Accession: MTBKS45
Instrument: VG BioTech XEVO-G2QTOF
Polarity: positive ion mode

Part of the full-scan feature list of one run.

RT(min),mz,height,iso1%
1.69,130.967,2.8e2,-
1.69,130.049,3.5e2,-
1.69,196.049,5.5e2,-
1.71,186.957,3.8e2,-
1.72,428.039,4.2e2,-
1.72,175.121,3.1e2,-
1.73,928.006,3.6e2,-
1.73,1101.169,2.6e2,-
1.73,438.055,6.4e2,-
1.73,130.032,5.9e2,-
1.73,796.137,3.0e2,-
1.74,797.143,4.2e2,-
1.74,664.116,4.8e2,-
1.74,129.060,3.9e2,-
1.74,476.009,4.6e2,-
1.74,397.060,2.9e2,-
1.74,928.023,3.7e2,-
1.75,491.971,3.0e2,-
1.75,796.154,4.4e2,-
1.75,797.155,3.7e2,-
1.75,769.194,2.7e2,-
1.75,333.129,2.6e2,-
1.75,270.095,3.0e2,-
1.76,229.154,3.6e2,-
1.76,186.958,2.8e2,-
1.76,129.037,4.7e2,-
1.77,270.098,5.6e2,-
1.77,256.124,3.3e2,-
1.78,256.131,3.9e2,-
1.78,124.038,3.3e2,-
1.78,186.956,3.8e2,-
1.79,312.130,2.9e2,-
1.79,360.100,2.6e2,-
1.79,359.105,3.7e2,-
1.79,270.101,3.3e2,-
1.80,141.958,6.0e2,-
1.80,147.044,3.8e2,-
1.80,148.060,2.9e2,-
1.80,146.061,2.8e2,-
1.81,119.050,2.6e2,-
